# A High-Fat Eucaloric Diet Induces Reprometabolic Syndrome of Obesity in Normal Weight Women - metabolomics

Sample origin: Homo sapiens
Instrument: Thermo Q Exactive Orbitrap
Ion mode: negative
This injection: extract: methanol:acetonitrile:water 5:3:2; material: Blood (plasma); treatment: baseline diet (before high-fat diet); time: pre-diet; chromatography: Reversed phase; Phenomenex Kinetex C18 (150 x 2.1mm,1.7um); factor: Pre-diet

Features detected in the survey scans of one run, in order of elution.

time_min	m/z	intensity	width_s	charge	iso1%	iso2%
2.08	168.988	4.0e4	9	-	-	-
2.09	566.348	2.0e5	7	1	31	-
2.09	357.247	1.2e5	16	-	-	-
2.09	367.198	7.3e4	8	-	-	-
2.09	497.168	5.9e4	7	-	-	-
2.09	446.140	5.2e4	10	-	-	-
2.09	378.294	4.4e4	3	-	-	-
2.09	359.245	3.7e4	3	-	-	-
2.09	470.189	3.3e4	3	-	-	-
2.09	468.191	3.5e5	13	-	-	-
2.09	282.208	2.8e5	6	1	19	-
2.09	277.145	1.2e5	4	-	-	-
2.10	403.253	2.8e5	13	1	24	-
2.10	164.950	8.2e4	2	-	-	-
2.10	365.183	8.1e4	9	-	-	-
2.10	467.208	4.4e4	8	-	-	-
2.10	192.077	6.1e4	4	-	-	-
2.10	204.089	5.3e4	3	-	-	-
2.10	125.054	5.1e4	7	-	-	-
2.10	143.035	5.0e4	2	-	-	-
2.10	187.098	4.7e4	3	-	-	-
2.10	121.059	4.6e4	2	-	-	-
2.10	162.078	4.2e4	4	-	-	-
2.10	284.195	4.1e4	4	-	-	-
2.11	444.198	3.1e5	10	-	-	-
2.11	167.107	1.6e5	8	-	-	-
2.11	418.272	8.5e4	13	-	-	-
2.11	225.186	5.3e4	2	-	-	-
2.12	193.123	2.3e5	3	-	-	-
2.12	239.165	8.0e4	5	-	-	-
2.12	379.198	6.6e4	7	-	-	-
2.12	524.279	6.0e4	6	-	-	-
2.12	365.146	3.4e4	2	-	-	-
2.12	791.565	3.9e5	28	-	-	-
2.12	818.592	2.2e5	30	-	-	-
2.12	347.226	5.2e4	10	-	-	-
2.12	483.282	3.6e4	2	-	-	-
2.13	448.171	8.2e4	7	-	-	-
2.13	405.250	5.6e4	11	-	-	-
2.13	311.014	5.1e4	14	-	-	-
2.13	279.233	3.4e4	3	-	-	-
2.14	211.134	3.0e5	3	-	-	-
2.14	371.066	8.7e4	2	-	-	-
2.14	411.385	7.5e4	6	-	-	-
2.14	233.155	4.2e4	4	-	-	-
2.14	283.109	3.8e4	2	-	-	-
2.14	459.203	3.2e5	4	1	29	-
2.14	285.186	1.2e5	4	-	-	-
2.14	213.186	9.4e4	5	-	-	-
2.14	72.992	4.4e4	5	-	-	-
2.15	764.546	1.5e5	24	-	-	-
2.15	420.154	7.8e4	14	-	-	-
2.15	353.184	6.5e4	7	-	-	-
2.15	297.171	6.3e4	2	-	-	-
2.16	297.207	5.7e4	5	-	-	-
2.16	242.176	4.2e4	4	-	-	-
2.17	417.268	3.0e5	14	-	-	-
2.17	285.207	1.9e5	4	-	-	-
2.17	421.149	1.2e5	6	-	-	-
2.17	225.110	1.1e5	3	-	-	-
2.17	487.419	1.1e5	2	-	-	-
2.17	469.193	1.0e5	11	-	-	-
2.17	463.329	1.0e5	3	-	-	-
2.17	343.268	7.7e4	22	-	-	-
2.17	373.260	3.5e4	2	-	-	-
2.17	229.181	2.9e5	8	1	15	-
2.17	816.577	2.7e5	18	-	-	-
2.17	890.593	2.4e5	24	1	70	27
2.17	852.573	2.3e5	26	-	-	-
2.17	90.008	2.2e5	2	-	-	-
2.17	490.149	2.0e5	9	-	-	-
2.17	793.580	2.0e5	21	-	-	-
2.17	433.152	1.8e5	7	1	31	-
2.17	447.170	1.5e5	11	-	-	-
2.17	309.208	1.4e5	7	-	-	-
2.17	431.177	1.4e5	4	-	-	-
2.17	820.607	1.2e5	13	1	44	-
2.17	371.244	1.2e5	3	-	-	-
2.17	435.279	1.1e5	13	-	-	-
2.17	425.131	1.1e5	14	-	-	-
2.17	368.163	1.1e5	11	-	-	-
2.17	428.874	9.8e4	2	-	-	-
2.17	481.266	8.7e4	12	-	-	-
2.17	407.283	8.2e4	18	-	-	-
2.17	805.580	8.0e4	16	-	-	-
2.17	844.608	7.7e4	12	-	-	-
2.17	96.066	7.0e4	17	-	-	-
2.17	190.062	6.9e4	3	-	-	-
2.17	327.218	6.4e4	6	-	-	-
2.17	93.399	5.2e4	4	-	-	-
2.17	501.111	5.0e4	6	-	-	-
2.18	225.149	1.1e5	3	-	-	-
2.18	91.020	9.9e4	2	-	-	-
2.18	474.880	6.0e4	2	-	-	-
2.18	112.050	9.3e4	2	-	-	-
2.18	94.028	6.0e4	2	-	-	-
2.19	828.570	9.9e4	24	-	-	-
2.19	765.550	7.9e4	22	-	-	-
2.19	134.059	7.6e4	4	-	-	-
2.19	297.047	2.1e5	2	-	-	-
